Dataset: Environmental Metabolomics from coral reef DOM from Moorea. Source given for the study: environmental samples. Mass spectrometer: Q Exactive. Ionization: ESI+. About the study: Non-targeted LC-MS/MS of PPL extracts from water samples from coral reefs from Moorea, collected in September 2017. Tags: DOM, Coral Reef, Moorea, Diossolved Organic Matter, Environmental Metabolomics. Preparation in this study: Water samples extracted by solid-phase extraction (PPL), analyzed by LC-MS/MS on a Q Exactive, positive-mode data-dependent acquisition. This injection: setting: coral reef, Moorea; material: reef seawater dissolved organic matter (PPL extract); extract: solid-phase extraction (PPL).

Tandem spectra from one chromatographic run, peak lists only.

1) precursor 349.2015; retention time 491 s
#Peak m/z|Relative intensity
81.0701|18
93.0700|18
95.0491|16
105.0699|18
107.0856|18
109.0650|16
119.0855|22
121.1015|18
133.1011|16
145.1011|19
157.1016|17
159.1176|17
161.0961|17
171.1169|18
187.1123|16
257.1551|15
271.1689|19
285.1851|26
313.1796|22
331.1534|15
331.1901|32
349.2004|100

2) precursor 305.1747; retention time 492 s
#Peak m/z|Relative intensity
81.0701|18
93.0698|18
95.0855|16
105.0702|19
107.0855|20
109.0649|15
119.0855|18
121.1013|15
123.0806|18
133.1012|18
135.0805|18
145.1011|21
157.1018|21
159.1170|22
161.0963|17
171.1170|20
185.1326|15
201.1275|17
245.1542|22
259.1693|22
287.1641|38
305.1737|100

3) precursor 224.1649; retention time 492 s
#Peak m/z|Relative intensity
110.0602|3
138.0915|11
152.1072|4
163.0992|3
164.1071|22
178.1225|5
206.1542|75
224.1649|100

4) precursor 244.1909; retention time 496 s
#Peak m/z|Relative intensity
81.0701|7
83.0857|8
93.0699|7
107.0856|6
121.1012|4
149.1326|29
159.1169|6
166.1591|22
167.1431|14
177.1275|4
184.1697|5
194.1540|5
212.1646|100

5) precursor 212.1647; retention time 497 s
#Peak m/z|Relative intensity
79.0544|8
81.0702|24
83.0858|33
88.9526|10
93.0700|27
95.0858|13
97.0649|12
100.0756|7
107.0856|21
109.1015|9
111.0805|11
114.0914|9
121.1014|14
135.1171|15
149.1328|61
153.1276|11
159.1172|10
166.1592|76
167.1433|18
184.1695|14
194.1537|9
212.1647|100

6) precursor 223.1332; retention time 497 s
#Peak m/z|Relative intensity
83.0858|34
93.0701|23
95.0857|29
97.0285|39
107.0857|100
109.0650|23
119.0856|23
121.1013|43
123.0805|21
125.0963|49
131.0858|18
135.1170|28
145.1014|34
149.0963|19
159.1170|28
163.0579|26
163.1120|65
165.0914|24
181.1224|64
191.1066|24
205.1228|28
223.1333|83

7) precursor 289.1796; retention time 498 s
#Peak m/z|Relative intensity
81.0702|16
85.0286|20
95.0857|19
105.0699|15
109.0649|23
119.0859|15
121.1015|15
133.1014|27
145.1013|25
151.0757|52
159.1168|15
171.1173|19
173.0965|15
185.1328|15
187.1483|15
191.1067|16
213.1280|17
229.1590|18
243.1388|14
243.1762|17
271.1693|100
289.1793|91

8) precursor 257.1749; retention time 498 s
#Peak m/z|Relative intensity
79.0545|5
81.0701|77
83.0857|6
85.0650|28
91.0543|7
93.0700|4
95.0856|81
97.0649|5
99.0805|6
105.0700|10
107.0856|5
119.0857|10
121.1013|8
123.1170|10
137.1326|6
147.1170|33
165.1277|21
183.1381|10
201.1484|4
257.1750|100

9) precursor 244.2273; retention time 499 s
#Peak m/z|Relative intensity
81.0701|35
83.0857|50
93.0700|25
95.0856|47
97.0649|28
97.1013|44
107.0856|33
109.1013|41
111.0805|20
111.1169|24
121.1013|54
123.1168|13
125.0962|28
135.1169|61
139.1118|25
149.1327|40
153.1276|19
191.1796|100
209.1902|66
212.1648|42
226.2168|35
244.2280|17

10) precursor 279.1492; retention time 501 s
#Peak m/z|Relative intensity
144.0810|100
201.0464|5
219.0574|30

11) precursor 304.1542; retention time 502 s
#Peak m/z|Relative intensity
147.0442|100
149.0599|11
173.0602|4
223.1121|58
241.1226|63
269.1174|30
287.1278|68
304.1560|6

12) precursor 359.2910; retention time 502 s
#Peak m/z|Relative intensity
95.0858|4
115.0868|100
116.0709|7
323.2695|11
341.2807|12
359.2869|6

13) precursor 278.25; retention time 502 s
#Peak m/z|Relative intensity
163.1119|4
233.1903|100
278.2479|50

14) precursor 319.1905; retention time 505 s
#Peak m/z|Relative intensity
81.0702|21
83.0494|22
91.0542|15
93.0701|24
95.0494|15
95.0856|22
105.0700|18
107.0857|16
119.0857|17
121.1015|16
123.0806|18
133.1013|19
145.1014|31
157.1015|17
159.1167|15
163.1120|28
171.1168|16
259.1696|21
273.1848|17
283.1696|25
301.1797|58
319.1902|100

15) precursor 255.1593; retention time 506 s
#Peak m/z|Relative intensity
95.0856|5
109.1013|18
125.0962|5
135.0806|5
137.0963|6
139.0755|12
149.1328|12
151.1483|10
167.1433|8
191.1432|5
195.1383|100
255.1594|8

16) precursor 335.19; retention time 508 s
#Peak m/z|Relative intensity
81.0701|51
93.0701|48
95.0855|53
105.0697|55
107.0858|68
109.0649|50
119.0859|60
121.1014|51
123.0805|47
131.0856|48
133.1013|51
145.1012|68
149.0963|47
157.1015|56
159.1172|47
161.0964|50
171.1169|47
271.1696|48
289.1797|50
299.2002|47
317.1749|100
317.2111|61

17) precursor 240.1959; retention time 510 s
#Peak m/z|Relative intensity
79.0544|10
81.0701|54
83.0857|13
93.0700|16
95.0856|100
97.1012|8
107.0856|16
109.1013|33
119.0856|5
121.1013|32
123.0805|5
131.0856|7
135.1169|13
145.1013|9
149.1326|5
163.1483|5
177.1640|12
183.1745|8
187.1483|23
205.1590|6
223.1695|25
240.1956|12

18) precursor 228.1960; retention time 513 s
#Peak m/z|Relative intensity
79.0545|7
81.0701|30
83.0857|10
91.0543|7
93.0700|9
95.0856|43
97.0649|6
105.0700|8
107.0856|4
109.1013|8
111.0805|3
119.0857|13
121.1013|4
133.1013|14
135.1169|7
137.1326|4
161.1327|23
178.1583|6
179.1430|8
196.1698|27
211.1695|14
228.1960|100

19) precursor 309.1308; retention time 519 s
#Peak m/z|Relative intensity
81.0703|8
85.0650|6
93.0700|8
95.0494|6
95.0857|10
107.0857|10
109.0649|8
119.0857|6
121.1013|9
123.0801|8
133.1015|9
135.0807|9
157.1013|8
159.1169|6
163.1123|6
185.1327|6
217.1228|7
231.1381|8
277.1435|6
291.1622|7
291.1931|8
309.1314|100

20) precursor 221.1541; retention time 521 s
#Peak m/z|Relative intensity
81.0701|18
87.0442|14
93.0700|30
95.0856|36
105.0700|23
107.0856|42
109.0650|16
119.0857|20
121.0649|19
123.0805|18
133.1013|18
135.1169|43
137.0599|18
143.0857|20
145.1013|19
147.1169|16
159.1170|21
161.1327|23
175.1484|24
185.1327|46
203.1434|65
221.1538|100

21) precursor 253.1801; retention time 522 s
#Peak m/z|Relative intensity
81.0702|31
85.0650|25
93.0700|40
95.0493|28
95.0857|68
105.0701|42
107.0857|54
109.0650|31
119.0857|39
121.1012|33
133.1014|44
135.1171|31
143.0858|28
145.1014|36
147.1169|31
159.1171|38
161.1328|30
175.1483|39
185.1328|56
203.1434|100
221.1538|60
235.1692|36

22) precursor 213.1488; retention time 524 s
#Peak m/z|Relative intensity
81.0703|7
83.0857|8
85.0285|8
88.0759|9
93.0701|8
95.0857|7
107.0857|6
109.0650|7
109.1012|5
111.0807|6
121.1014|9
127.0755|100
135.1171|9
139.0755|13
139.1121|5
149.0961|4
153.0909|4
163.1121|4
167.1434|5
181.1224|4
195.1382|54
213.1479|17

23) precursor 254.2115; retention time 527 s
#Peak m/z|Relative intensity
81.0702|25
83.0858|18
85.0650|23
86.0683|11
93.0700|16
95.0857|35
97.1013|12
107.0858|16
109.1014|26
113.0598|10
121.1013|21
135.1169|18
138.1279|15
152.1436|17
166.1593|11
191.1796|16
204.1467|9
208.2063|46
222.1577|11
226.2173|9
236.2014|10
254.2124|100

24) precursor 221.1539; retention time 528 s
#Peak m/z|Relative intensity
81.0701|12
85.0650|71
91.0543|11
93.0700|100
95.0856|20
105.0700|23
107.0856|18
111.0806|12
113.0598|24
119.0857|17
133.1013|13
143.0857|15
145.1014|11
147.1170|16
157.1015|12
159.1171|20
161.1327|24
175.1484|16
177.1276|16
185.1328|33
203.1434|36
221.1539|48

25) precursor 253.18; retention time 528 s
#Peak m/z|Relative intensity
81.0701|22
85.0650|100
93.0700|50
95.0856|27
105.0700|40
107.0856|37
111.0805|18
113.0598|57
119.0857|30
121.1013|26
133.1013|33
143.0856|21
147.1170|21
159.1170|35
161.1326|21
175.1483|33
177.1276|34
185.1327|33
203.1434|43
217.1589|33
221.1538|56
235.1695|32

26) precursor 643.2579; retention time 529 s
#Peak m/z|Relative intensity
105.0699|2
123.0805|2
195.0627|27
213.0735|8
215.8357|2
229.1615|2
281.0703|2
281.0998|41
299.1102|15
367.1368|27
385.1490|11
453.1733|12
471.1828|8
539.2077|8
557.2178|3
643.2554|100

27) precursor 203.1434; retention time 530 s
#Peak m/z|Relative intensity
93.0700|9
95.0857|9
105.0701|19
117.0699|10
119.0857|15
129.0701|25
131.0859|7
133.1012|9
142.0778|7
143.0858|35
145.1015|20
147.0802|8
147.1170|8
157.1014|52
159.1169|31
161.0961|11
161.1330|8
164.0779|7
175.1122|8
175.1483|8
185.1327|47
203.1438|100

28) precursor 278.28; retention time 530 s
#Peak m/z|Relative intensity
81.0701|83
95.0855|100
109.1013|77
122.0603|34
123.1170|41
135.0807|39
137.1325|26
140.0707|94
233.1903|52
260.2020|27

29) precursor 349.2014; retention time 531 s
#Peak m/z|Relative intensity
95.0857|20
105.0702|18
107.0858|25
119.0858|21
163.1120|18
175.1121|18
187.1124|18
193.0864|21
203.1065|28
211.1482|24
219.1022|35
221.1166|23
229.1233|21
257.1536|67
261.1487|19
271.1695|21
275.1644|27
285.1852|37
303.1957|19
313.1797|29
331.1904|49
349.2003|100

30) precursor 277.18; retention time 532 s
#Peak m/z|Relative intensity
81.0701|17
93.0700|9
95.0857|10
105.0701|9
107.0856|14
109.0650|12
111.0442|14
119.0858|8
121.1012|10
131.0855|10
133.1014|11
135.0806|9
137.0599|100
149.0963|10
157.1013|10
161.0963|12
171.1169|8
175.1119|11
203.1792|8
231.1745|11
259.1692|14
277.1787|53

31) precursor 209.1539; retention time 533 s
#Peak m/z|Relative intensity
81.0701|33
84.9599|11
85.0650|21
91.0543|9
93.0700|17
95.0856|77
97.0649|22
105.0700|35
107.0856|100
109.0650|10
121.1013|17
131.0857|29
133.1013|78
135.0806|13
145.1013|11
147.1170|14
149.1328|18
151.1120|32
163.1483|14
173.1327|47
191.1432|28
209.1536|27

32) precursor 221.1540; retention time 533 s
#Peak m/z|Relative intensity
81.0701|13
93.0700|21
95.0493|19
95.0857|33
105.0700|18
107.0857|29
109.0649|10
119.0857|14
121.0650|22
133.1013|13
135.1170|21
143.0859|13
145.1013|12
147.1170|14
157.1015|8
159.1171|17
161.0963|12
161.1328|14
175.1484|27
185.1327|34
203.1434|65
221.1540|100

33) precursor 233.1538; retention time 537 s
#Peak m/z|Relative intensity
81.0701|7
91.0543|6
93.0700|6
105.0700|19
117.0700|7
119.0858|7
131.0856|16
145.1013|14
155.0858|9
157.1015|22
159.0811|9
159.1170|100
171.1381|35
173.0966|10
173.1328|36
175.1123|4
183.1171|30
187.1481|5
201.1275|47
215.1074|5
215.1434|7
233.1533|50

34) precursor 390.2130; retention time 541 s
#Peak m/z|Relative intensity
83.0493|9
101.0598|17
111.0442|54
129.0547|21
147.0653|5
169.0861|18
187.0967|100
227.1281|12
245.1384|8
373.1862|97

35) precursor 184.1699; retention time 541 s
#Peak m/z|Relative intensity
81.0702|20
83.0858|63
86.0602|17
91.0543|19
93.0700|22
95.0857|17
97.0650|29
97.1013|10
100.0758|23
107.0857|26
109.1014|18
111.0806|24
114.0916|23
121.1013|18
123.1170|6
125.0964|9
125.1325|12
128.1073|10
142.1591|9
149.1328|100
167.1433|57
184.1699|75

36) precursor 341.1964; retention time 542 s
#Peak m/z|Relative intensity
81.0701|10
93.0700|11
95.0493|24
95.0856|100
105.0699|11
123.0806|16
127.0755|16
129.0698|8
143.0857|8
147.1168|9
171.1169|27
175.1120|13
189.1275|36
197.1172|18
199.1120|20
215.1280|11
217.1227|52
235.1328|9
249.1484|27
291.1591|12
309.1691|53
341.1993|23

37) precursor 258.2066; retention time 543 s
#Peak m/z|Relative intensity
81.0700|15
83.0856|11
93.0699|6
95.0855|12
97.0648|4
97.1011|9
107.0855|12
111.0804|4
121.1011|10
163.1481|29
173.1324|11
180.1746|31
181.1585|13
198.1851|5
208.1695|9
226.1801|100

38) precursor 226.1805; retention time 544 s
#Peak m/z|Relative intensity
79.0545|6
81.0701|27
83.0857|24
93.0700|12
95.0856|24
97.0649|8
97.1013|17
100.0758|6
107.0856|21
110.0965|6
111.0805|7
114.0914|6
121.1013|18
124.1122|8
138.1278|7
163.1483|36
173.1326|10
180.1749|82
181.1588|13
198.1854|10
208.1698|10
226.1805|100

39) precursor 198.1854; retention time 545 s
#Peak m/z|Relative intensity
81.0702|27
83.0857|67
86.0601|11
93.0699|13
95.0855|29
97.0649|19
97.1013|49
100.0759|21
107.0857|33
109.1011|14
111.0806|23
114.0916|26
121.1014|25
123.1167|10
125.0965|12
128.1073|12
135.1167|9
139.1482|9
156.1748|7
163.1483|85
181.1590|56
198.1854|100

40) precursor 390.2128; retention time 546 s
#Peak m/z|Relative intensity
81.0700|8
83.0494|14
85.0650|14
93.0699|11
95.0856|13
101.0599|14
105.0699|8
107.0857|13
109.0649|9
109.1012|9
111.0441|51
115.0755|7
121.1011|8
123.0807|7
125.0964|8
129.0548|20
169.0866|15
187.0967|89
221.1152|19
227.1271|15
355.1907|10
373.1868|100

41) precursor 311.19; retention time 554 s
#Peak m/z|Relative intensity
111.0442|5
153.0548|9
181.0497|4
191.1070|5
209.1175|100
237.1125|75
255.1230|14
293.1749|7

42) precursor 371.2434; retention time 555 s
#Peak m/z|Relative intensity
79.0544|21
81.0702|33
83.0858|22
85.0651|9
91.0543|9
93.0698|12
95.0857|22
97.1013|46
105.0701|9
107.0857|23
109.1014|100
111.0807|12
119.0856|14
123.0807|9
125.0962|47
137.0964|11
143.1070|8
155.1066|16
173.1180|38
199.1330|30
229.1438|44
353.2349|22

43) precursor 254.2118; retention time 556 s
#Peak m/z|Relative intensity
79.0544|10
81.0701|60
83.0858|18
93.0700|20
95.0856|100
97.1012|11
107.0857|19
109.1013|64
119.0857|14
121.1013|36
123.1169|14
133.1012|10
135.1170|33
137.0964|11
161.1323|9
172.2059|13
191.1797|10
201.1639|30
204.1836|9
219.1746|32
237.1852|39
254.2119|20

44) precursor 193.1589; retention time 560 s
#Peak m/z|Relative intensity
79.0545|9
81.0701|31
83.0857|5
85.0650|5
91.0543|15
93.0700|23
95.0856|48
97.0649|8
105.0700|19
107.0856|19
109.1013|26
111.0806|7
119.0857|34
120.0527|7
121.1012|12
133.1013|37
135.1169|13
137.0962|6
147.1170|21
149.1327|20
175.1484|95
193.1588|100

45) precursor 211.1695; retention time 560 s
#Peak m/z|Relative intensity
79.0545|9
81.0701|52
83.0857|34
91.0543|15
93.0700|23
95.0856|100
97.0649|14
97.1013|27
105.0700|15
107.0856|15
109.1013|57
111.0806|10
119.0857|31
121.1013|9
133.1013|34
135.1170|10
147.1170|15
149.1327|13
151.1483|14
175.1484|66
193.1589|23
211.1697|16

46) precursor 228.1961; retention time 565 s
#Peak m/z|Relative intensity
79.0545|7
81.0701|46
83.0858|38
93.0701|13
95.0857|100
97.0649|8
97.1014|29
105.0701|7
107.0858|8
109.1014|66
111.0807|10
119.0857|17
123.1170|9
133.1013|24
137.0963|10
147.1172|12
149.1328|9
151.1484|11
175.1484|72
193.1589|27
211.1694|9
228.1964|12

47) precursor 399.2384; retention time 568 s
#Peak m/z|Relative intensity
79.0545|8
81.0702|17
83.0858|23
91.0544|6
93.0701|9
95.0856|10
97.1013|62
107.0856|21
109.1014|100
111.0806|7
119.0856|9
125.0963|78
135.0805|9
137.0963|7
143.1070|5
153.0913|7
155.1067|9
171.1020|12
173.1175|24
189.1124|60
227.1282|74
399.2408|76

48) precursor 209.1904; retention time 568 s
#Peak m/z|Relative intensity
81.0701|15
83.0858|24
84.9598|16
85.1013|12
93.0700|21
95.0856|49
97.0648|12
107.0856|41
109.1013|26
111.0806|17
121.1013|26
125.0963|46
131.0857|14
133.1012|15
135.1169|43
149.0964|13
149.1324|14
153.0914|12
153.1276|85
163.0280|44
167.1433|16
209.1900|100

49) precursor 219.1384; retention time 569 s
#Peak m/z|Relative intensity
81.0702|12
91.0543|9
93.0700|10
95.0857|7
99.0443|15
105.0701|29
107.0856|7
117.0703|9
119.0856|25
131.0858|21
133.1012|8
145.1013|22
157.1015|29
159.0809|13
159.1171|100
161.1328|20
173.1328|27
177.0912|6
183.1172|16
201.1278|25
201.1640|18
219.1386|85

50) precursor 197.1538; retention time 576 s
#Peak m/z|Relative intensity
81.0701|5
83.0493|3
83.0858|4
85.0651|2
95.0856|13
97.1013|5
105.0697|2
107.0855|2
109.0649|5
109.1013|6
119.0858|2
123.0806|16
126.0676|2
127.0755|10
137.0963|2
137.1324|1
141.0912|5
151.1483|6
155.0854|2
165.0700|2
179.1069|3
197.1538|100

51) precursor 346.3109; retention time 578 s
#Peak m/z|Relative intensity
81.0702|2
83.0856|2
91.0543|2
93.0702|2
95.0494|1
95.0857|2
100.1122|2
105.0700|2
107.0857|1
109.0649|1
114.0916|2
114.1279|21
119.0857|1
131.0857|2
135.0805|5
163.1117|2
177.1278|1
233.1902|25
234.1855|3
247.2060|3
328.2997|2
346.3109|100

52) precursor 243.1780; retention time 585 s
#Peak m/z|Relative intensity
77.0058|5
81.0701|9
83.0857|6
87.0263|1
91.0213|3
93.0699|1
95.0856|11
97.1013|8
105.0372|2
107.0855|1
109.1013|10
111.1169|5
119.0525|2
121.1012|1
123.1169|8
125.1326|1
133.0683|2
135.1167|1
137.1326|5
183.1169|1
193.1954|4
243.1777|100

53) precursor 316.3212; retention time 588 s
#Peak m/z|Relative intensity
85.1014|2
88.0759|17
106.0864|29
255.2320|2
298.3103|2
316.3242|100

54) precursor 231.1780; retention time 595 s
#Peak m/z|Relative intensity
77.0059|11
81.0701|5
83.0858|13
85.1014|3
87.0265|6
91.0214|2
95.0856|5
97.1013|12
101.0421|4
105.0370|2
109.1013|4
111.1170|5
115.0577|5
119.0527|3
123.1169|2
129.0733|3
133.0684|2
143.0890|2
147.0839|2
157.1033|1
213.1668|1
231.1780|100

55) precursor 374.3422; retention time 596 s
#Peak m/z|Relative intensity
83.0857|1
85.1013|11
114.1278|11
126.1279|2
127.1482|1
135.0805|3
166.1228|2
177.1276|1
191.1431|1
248.2010|2
261.2214|2
292.2633|2
374.3418|100

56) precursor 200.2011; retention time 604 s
#Peak m/z|Relative intensity
83.0856|1
88.0757|18
100.0756|1
102.0913|11
116.1070|3
130.1226|1
200.2008|100

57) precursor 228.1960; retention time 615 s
#Peak m/z|Relative intensity
81.0701|41
83.0858|39
93.0701|12
95.0857|100
97.0650|9
97.1013|28
105.0700|6
107.0857|8
109.1013|62
111.0806|10
119.0857|19
123.1169|8
133.1013|23
135.1171|7
137.0962|8
147.1170|13
149.1327|8
151.1484|12
175.1484|73
193.1590|30
211.1696|9
228.1961|10

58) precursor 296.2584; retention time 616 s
#Peak m/z|Relative intensity
79.0545|12
81.0701|70
83.0857|15
93.0700|23
95.0856|50
97.1012|9
107.0856|17
109.1013|29
121.1013|48
123.0806|14
123.1169|32
135.1169|21
139.1118|16
141.1275|100
149.1326|10
153.1275|15
183.1381|43
233.2264|9
243.2109|20
251.2371|11
261.2214|37
279.2318|63

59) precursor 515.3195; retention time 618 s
#Peak m/z|Relative intensity
270.3156|55
271.3190|69
515.3199|100

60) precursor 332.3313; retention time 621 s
#Peak m/z|Relative intensity
91.0543|43
240.2687|26
332.3311|100
